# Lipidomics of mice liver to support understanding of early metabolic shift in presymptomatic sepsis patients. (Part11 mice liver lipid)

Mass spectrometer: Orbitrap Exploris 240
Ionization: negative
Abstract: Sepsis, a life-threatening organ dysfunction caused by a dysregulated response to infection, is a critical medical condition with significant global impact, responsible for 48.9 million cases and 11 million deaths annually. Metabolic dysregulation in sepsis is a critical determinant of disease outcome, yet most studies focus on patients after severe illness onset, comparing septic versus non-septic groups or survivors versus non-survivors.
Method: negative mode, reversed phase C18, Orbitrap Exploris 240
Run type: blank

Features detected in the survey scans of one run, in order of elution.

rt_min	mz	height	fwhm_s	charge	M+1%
4.32	433.871	3.0e4	64	-	-
4.33	393.171	2.4e4	8	-	-
4.34	225.002	3.2e4	88	-	-
4.34	684.826	2.9e4	19	-	-
4.36	848.745	2.4e4	15	-	-
4.37	616.224	2.5e4	11	-	-
4.38	765.990	3.0e4	6	-	-
4.40	650.802	3.4e4	5	-	-
4.40	493.111	2.5e4	6	-	-
4.41	367.906	3.4e4	7	-	-
4.41	341.913	3.1e4	25	-	-
4.41	246.853	3.1e4	10	-	-
4.41	260.983	2.9e4	27	-	-
4.41	374.846	2.5e4	35	-	-
4.42	391.887	3.5e4	8	-	-
4.42	205.988	3.4e4	5	-	-
4.42	572.851	3.0e4	25	-	-
4.42	231.871	2.8e4	9	-	-
4.42	381.858	2.5e4	9	-	-
4.43	842.731	2.6e4	15	-	-
4.44	272.959	3.6e4	57	-	-
4.45	590.835	3.1e4	31	-	-
4.45	495.221	2.6e4	25	-	-
4.45	690.843	2.5e4	11	-	-
4.46	320.849	2.4e4	24	-	-
4.47	317.892	2.8e4	27	-	-
4.48	564.344	2.8e4	3	-	-
4.48	764.780	2.6e4	14	-	-
4.51	784.766	3.6e4	8	-	-
4.51	222.028	2.7e4	40	-	-
4.51	253.960	2.5e4	22	-	-
4.51	852.754	2.4e4	4	-	-
4.54	401.882	2.6e4	22	-	-
4.55	630.805	3.2e4	4	-	-
4.55	758.765	2.7e4	13	-	-
4.55	306.909	2.5e4	39	-	-
4.56	362.935	4.1e4	9	-	-
4.61	728.812	2.6e4	15	-	-
4.62	656.809	3.4e4	15	-	-
4.63	241.946	2.6e4	7	-	-
4.65	564.829	3.1e4	49	-	-
4.65	520.832	3.0e4	11	-	-
4.66	774.741	2.9e4	5	-	-
4.67	562.817	3.1e4	19	-	-
4.67	442.834	2.5e4	11	-	-
4.70	274.960	4.5e4	5	-	-
4.70	225.798	3.8e4	13	-	-
4.70	427.858	3.3e4	38	-	-
4.70	250.980	2.9e4	25	-	-
4.70	204.940	2.8e4	11	-	-
4.71	488.822	2.5e4	9	-	-
4.72	616.839	3.8e4	9	-	-
4.72	690.843	2.6e4	12	-	-
4.72	447.850	2.6e4	15	-	-
4.72	330.877	2.4e4	5	-	-
4.73	882.056	5.1e4	5	-	-
4.74	803.197	5.9e4	4	-	-
4.74	582.818	4.1e4	27	-	-
4.74	452.863	2.7e4	27	-	-
4.74	622.790	2.6e4	8	-	-
4.75	805.196	4.1e4	6	-	-
4.75	253.960	2.9e4	9	-	-
4.75	300.004	2.4e4	9	-	-
4.76	883.056	3.9e4	5	-	-
4.76	758.764	3.1e4	6	-	-
4.76	227.495	2.8e4	27	-	-
4.77	385.879	3.3e4	20	-	-
4.77	526.848	2.8e4	38	-	-
4.77	706.759	2.6e4	14	-	-
4.77	593.122	2.6e4	4	-	-
4.80	362.940	3.5e4	7	-	-
4.80	504.804	2.9e4	21	-	-
4.80	322.845	2.6e4	6	-	-
4.82	313.968	5.5e4	6	-	-
4.82	271.921	4.4e4	4	-	-
4.82	352.854	4.2e4	7	-	-
4.82	299.919	4.0e4	17	-	-
4.82	273.827	3.8e4	5	-	-
4.82	557.816	3.3e4	57	-	-
4.82	433.871	3.1e4	22	-	-
4.82	227.894	2.9e4	5	-	-
4.82	429.877	2.9e4	6	-	-
4.82	220.845	2.7e4	23	-	-
4.82	323.899	2.7e4	7	-	-
4.83	225.799	3.8e4	8	-	-
4.83	312.857	2.5e4	27	-	-
4.87	568.831	2.6e4	15	-	-
4.88	317.892	2.6e4	18	-	-
4.88	374.846	2.5e4	20	-	-
4.91	496.103	3.1e4	21	-	-
4.93	244.849	3.2e4	9	-	-
4.94	650.803	3.4e4	11	-	-
4.95	318.852	3.5e4	32	-	-
4.95	684.827	2.9e4	35	-	-
4.95	630.804	2.5e4	22	-	-
4.98	271.921	3.7e4	5	-	-
4.98	367.906	3.4e4	15	-	-
4.98	310.905	3.4e4	11	-	-
5.00	501.858	2.9e4	19	-	-
5.00	223.886	2.9e4	7	-	-
5.00	379.156	2.6e4	13	-	-
5.00	590.834	2.6e4	19	-	-
5.01	234.761	3.7e4	8	-	-
5.01	702.808	3.1e4	54	-	-
5.02	217.850	2.5e4	11	-	-
5.02	646.781	2.4e4	7	-	-
5.03	280.905	3.9e4	19	-	-
5.03	418.071	2.9e4	23	-	-
5.04	836.778	2.8e4	23	-	-
5.04	718.785	2.8e4	10	-	-
5.05	328.904	2.7e4	29	-	-
5.06	780.761	3.2e4	31	-	-
5.06	312.857	2.6e4	33	-	-
5.07	758.766	2.9e4	12	-	-
5.07	690.779	2.6e4	12	-	-
5.08	206.855	2.4e4	22	-	-
5.11	503.140	2.6e4	7	-	-
5.12	391.887	4.1e4	2	-	-
5.12	352.854	4.0e4	5	-	-
5.12	275.824	3.7e4	9	-	-
5.12	231.871	3.3e4	25	-	-
5.12	429.877	3.1e4	15	-	-
5.12	790.783	3.0e4	19	-	-
5.12	248.849	2.5e4	23	-	-
5.12	271.921	2.4e4	5	-	-
5.14	764.781	2.5e4	11	-	-
5.14	260.983	2.5e4	19	-	-
5.20	716.779	2.7e4	6	-	-
5.20	244.849	2.6e4	31	-	-
5.21	366.911	3.1e4	7	-	-
5.21	562.817	2.9e4	45	-	-
5.22	582.880	3.5e4	69	-	-
5.24	374.846	2.7e4	13	-	-
5.24	347.020	2.5e4	15	-	-
5.25	572.851	3.0e4	17	-	-
5.25	452.845	2.5e4	13	-	-
5.26	352.855	2.6e4	9	-	-
5.27	690.843	2.9e4	34	-	-
5.28	758.764	3.7e4	13	-	-
5.30	525.866	3.6e4	23	-	-
5.31	650.799	3.7e4	12	-	-
5.31	590.835	2.8e4	7	-	-
5.32	684.826	3.1e4	15	-	-
5.32	424.843	3.0e4	30	-	-
5.32	253.960	2.9e4	57	-	-
5.32	496.103	2.9e4	13	-	-
5.34	206.855	2.6e4	6	-	-
5.35	366.911	3.2e4	35	-	-
5.35	546.838	2.4e4	6	-	-
5.36	500.845	3.7e4	27	-	-
5.36	320.849	2.6e4	11	-	-
5.36	392.888	2.5e4	5	-	-
5.37	462.819	2.5e4	6	-	-
5.38	722.795	4.5e4	57	-	-
5.38	440.828	2.7e4	7	-	-
5.40	433.871	3.2e4	13	-	-
5.40	269.933	3.0e4	77	-	-
5.40	362.940	2.9e4	5	-	-
5.40	526.849	2.8e4	25	-	-
5.40	299.919	2.7e4	21	-	-
5.40	326.904	2.4e4	55	-	-
5.42	313.968	3.4e4	17	-	-
5.42	690.777	3.1e4	12	-	-
5.42	543.224	2.9e4	9	-	-
5.42	450.847	2.6e4	11	-	-
5.43	324.882	2.8e4	22	-	-
5.43	716.777	2.6e4	10	-	-
5.43	206.979	2.6e4	14	-	-
5.45	429.877	3.6e4	8	-	-
5.45	349.944	3.2e4	15	-	-
5.45	222.028	3.2e4	43	-	-
5.45	273.827	2.8e4	8	-	-
5.45	418.072	2.6e4	19	-	-
5.45	227.493	2.5e4	19	-	-
5.45	231.871	2.4e4	11	-	-
5.46	322.904	2.6e4	8	-	-
5.47	320.875	3.3e4	39	-	-
5.50	544.840	3.1e4	28	-	-
5.50	684.827	2.8e4	6	-	-
5.53	241.946	2.9e4	13	-	-
5.53	572.850	2.8e4	27	-	-
5.54	764.781	3.0e4	15	-	-
5.55	362.940	3.3e4	7	-	-
5.55	391.031	3.0e4	17	-	-
5.55	311.875	2.4e4	16	-	-
5.56	452.863	3.0e4	11	-	-
5.57	852.754	2.4e4	6	-	-
5.58	690.843	3.3e4	13	-	-
5.58	216.937	2.7e4	16	-	-
5.61	246.965	3.6e4	30	-	-
5.61	780.762	2.9e4	9	-	-
5.62	322.845	2.5e4	23	-	-
5.63	712.775	4.2e4	27	-	-
5.63	842.732	3.0e4	7	-	-
5.63	598.792	2.6e4	8	-	-
5.63	393.172	2.5e4	5	-	-
5.63	634.761	2.4e4	11	-	-
5.64	646.779	3.2e4	7	-	-
5.64	324.882	2.7e4	14	-	-
5.64	758.765	2.5e4	9	-	-
5.65	582.818	5.0e4	11	-	-
5.65	656.809	3.2e4	31	-	-
5.65	441.892	3.2e4	25	-	-
5.65	416.074	3.1e4	49	-	-
5.66	526.849	3.9e4	9	-	-
5.66	271.921	3.1e4	5	-	-
5.66	790.783	2.9e4	18	-	-
5.66	515.837	2.5e4	7	-	-
5.66	706.759	2.5e4	9	-	-
5.66	358.861	2.5e4	23	-	-
5.67	260.983	2.7e4	25	-	-
5.70	829.116	3.8e4	8	-	-
5.70	504.804	2.6e4	12	-	-
5.71	590.834	3.7e4	13	-	-
5.71	831.115	2.5e4	5	-	-
5.71	297.003	2.5e4	5	-	-
5.71	774.745	2.5e4	15	-	-
5.72	336.931	2.9e4	59	-	-
5.72	493.111	2.4e4	9	-	-
5.73	427.858	2.8e4	24	-	-
5.74	830.117	2.7e4	10	-	-
5.74	450.846	2.6e4	9	-	-
5.74	612.827	2.5e4	3	-	-
5.74	206.979	2.5e4	4	-	-
5.75	258.952	3.3e4	44	-	-
5.76	716.777	3.1e4	6	-	-
5.78	496.103	2.8e4	5	-	-
5.78	255.770	2.6e4	5	-	-
5.78	728.812	2.6e4	31	-	-
5.78	384.935	2.5e4	26	-	-
5.79	225.002	2.6e4	3	-	-
5.81	429.877	5.7e4	8	-	-
5.81	418.071	2.8e4	8	-	-
5.81	630.805	2.5e4	42	-	-
5.82	650.800	3.4e4	26	-	-
5.82	836.779	3.2e4	21	-	-
5.82	324.942	2.7e4	11	-	-
5.82	201.822	2.5e4	17	-	-
5.82	842.732	2.4e4	5	-	-
5.83	302.899	3.2e4	117	-	-
5.83	790.782	2.6e4	7	-	-
5.85	515.115	4.5e4	12	-	-
5.85	550.795	3.7e4	7	-	-
5.85	227.894	3.5e4	7	-	-
5.85	275.824	3.4e4	11	-	-
5.85	544.840	2.6e4	7	-	-
5.86	271.921	4.4e4	9	-	-
5.87	293.179	2.7e4	13	-	-
5.88	520.832	4.7e4	6	-	-
5.88	702.808	3.2e4	14	-	-
5.88	227.494	2.9e4	43	-	-
5.88	619.786	2.9e4	9	-	-
5.88	424.843	2.5e4	13	-	-
5.90	593.122	3.3e4	64	-	-
5.90	832.770	2.7e4	4	-	-
5.90	461.116	2.7e4	7	-	-
5.90	535.288	2.5e4	13	-	-
5.92	476.852	2.9e4	3	-	-
5.92	587.837	2.7e4	12	-	-
5.95	690.843	2.8e4	22	-	-
5.95	328.904	2.5e4	7	-	-
5.96	770.734	2.5e4	9	-	-
5.97	525.867	2.9e4	10	-	-
5.97	634.761	2.8e4	5	-	-
5.97	517.112	2.8e4	13	-	-
5.97	716.778	2.7e4	8	-	-
5.97	401.882	2.5e4	8	-	-
5.98	227.894	3.6e4	4	-	-
5.98	200.859	3.1e4	6	-	-
5.98	205.988	2.9e4	15	-	-
5.98	690.779	2.4e4	12	-	-
5.99	371.901	3.2e4	13	-	-
5.99	217.850	3.1e4	68	-	-
5.99	231.871	2.7e4	5	-	-
5.99	760.765	2.5e4	4	-	-
6.01	452.863	3.2e4	13	-	-
6.01	232.922	2.5e4	8	-	-
6.03	305.927	4.6e4	78	-	-
6.03	225.002	3.3e4	21	-	-
6.03	656.809	2.6e4	3	-	-
6.04	370.886	3.9e4	17	-	-
6.04	366.911	3.6e4	7	-	-
6.04	718.785	3.4e4	20	-	-
6.05	562.817	3.6e4	4	-	-
6.05	544.840	2.7e4	7	-	-
6.05	384.935	2.7e4	13	-	-
6.06	216.937	2.7e4	10	-	-
6.06	520.832	2.6e4	3	-	-
6.07	297.003	3.4e4	5	-	-
6.07	312.857	3.2e4	52	-	-
6.10	212.946	3.2e4	14	-	-
6.10	571.853	2.8e4	5	-	-
6.10	630.804	2.8e4	18	-	-
6.10	324.882	2.7e4	14	-	-
6.10	243.947	2.6e4	7	-	-
6.11	877.215	4.3e4	5	-	-
6.11	348.928	2.5e4	10	-	-
6.13	512.166	5.6e4	8	-	-
6.13	231.871	5.6e4	7	-	-
6.13	265.904	4.4e4	29	-	-
6.13	956.075	4.4e4	6	-	-
6.13	351.941	3.6e4	10	-	-
6.13	220.845	3.4e4	37	-	-
6.13	320.875	2.8e4	18	-	-
6.13	300.004	2.7e4	13	-	-
6.13	307.898	2.5e4	6	-	-
6.14	525.866	3.4e4	11	-	-
6.14	650.799	3.4e4	25	-	-
6.14	311.875	2.5e4	6	-	-
6.15	878.217	3.3e4	5	-	-
6.15	590.834	3.3e4	18	-	-
6.16	564.829	3.9e4	38	-	-
6.16	879.214	3.3e4	5	-	-
6.16	758.766	2.6e4	11	-	-
6.16	346.882	2.5e4	7	-	-
6.16	310.859	2.5e4	50	-	-
6.17	318.852	2.9e4	20	-	-
6.17	301.863	2.8e4	4	-	-
6.17	684.827	2.8e4	31	-	-
6.17	322.845	2.7e4	16	-	-
6.19	219.862	4.4e4	3	-	-
6.19	320.849	3.1e4	13	-	-
6.19	401.882	2.6e4	4	-	-
6.19	230.766	2.5e4	17	-	-
6.20	366.911	2.9e4	11	-	-
6.21	702.808	3.6e4	19	-	-
6.21	324.942	3.3e4	35	-	-
6.21	374.846	2.7e4	5	-	-
6.26	362.934	3.6e4	19	-	-
6.26	227.496	2.8e4	37	-	-
6.27	764.781	3.9e4	29	-	-
6.27	593.122	2.6e4	27	-	-
6.27	593.853	2.6e4	3	-	-
6.29	362.941	3.5e4	7	-	-
6.29	562.817	3.1e4	24	-	-
6.29	462.819	2.7e4	11	-	-
6.29	269.933	2.7e4	47	-	-
6.29	515.837	2.5e4	7	-	-
6.30	525.866	3.3e4	5	-	-
6.30	790.782	3.2e4	28	-	-
6.30	424.844	3.0e4	12	-	-
6.30	293.179	2.7e4	13	-	-
6.30	306.909	2.6e4	15	-	-
6.32	257.956	4.0e4	17	-	-
6.32	655.823	2.5e4	4	-	-
6.33	836.777	3.6e4	5	-	-
6.34	312.172	4.0e4	12	-	-
6.34	616.839	2.6e4	16	-	-
6.34	526.849	2.5e4	5	-	-
6.34	557.816	2.5e4	5	-	-
6.34	201.822	2.4e4	7	-	-
6.36	212.929	5.0e4	19	-	-
6.36	284.856	2.8e4	14	-	-
6.36	206.855	2.7e4	11	-	-
6.36	322.873	2.5e4	10	-	-
6.36	374.906	2.5e4	5	-	-
6.37	427.859	2.7e4	5	-	-
6.37	723.809	2.6e4	10	-	-
6.38	393.171	2.6e4	5	-	-
6.39	311.875	3.2e4	12	-	-
6.39	728.812	3.2e4	11	-	-
6.39	410.898	3.1e4	15	-	-
6.40	227.894	4.9e4	4	-	-
6.40	520.832	3.5e4	59	-	-
6.40	452.863	3.2e4	42	-	-
6.40	392.888	2.5e4	3	-	-
6.41	248.849	3.0e4	15	-	-
6.41	440.828	2.6e4	4	-	-
6.43	535.288	2.7e4	17	-	-
6.43	260.983	2.6e4	9	-	-
6.43	255.770	2.5e4	5	-	-
6.44	572.850	3.4e4	32	-	-
6.44	690.778	2.7e4	11	-	-
6.45	366.911	2.7e4	11	-	-
6.45	598.854	2.6e4	4	-	-
6.47	525.866	3.8e4	11	-	-
6.47	836.778	3.4e4	66	-	-
6.47	222.028	2.8e4	27	-	-
6.47	344.885	2.7e4	4	-	-
6.47	544.839	2.6e4	29	-	-
6.48	424.843	2.8e4	4	-	-
6.48	243.947	2.6e4	9	-	-
6.48	329.085	2.6e4	41	-	-
6.49	436.816	3.6e4	81	-	-
6.49	650.801	3.5e4	23	-	-
6.49	938.491	2.9e4	4	-	-
6.50	258.952	3.0e4	15	-	-
6.50	309.860	2.9e4	6	-	-
6.52	870.504	4.7e4	7	-	-
6.53	396.892	2.5e4	7	-	-
6.54	390.873	5.5e4	11	-	-
6.54	416.074	5.4e4	3	-	-
6.54	391.888	5.0e4	4	-	-
6.54	418.072	4.9e4	12	-	-
6.54	246.965	4.6e4	19	-	-
6.54	616.224	4.2e4	22	-	-
6.54	265.904	4.1e4	11	-	-
6.54	222.842	3.9e4	11	-	-
6.54	291.200	3.5e4	79	-	-
6.54	220.845	3.5e4	27	-	-
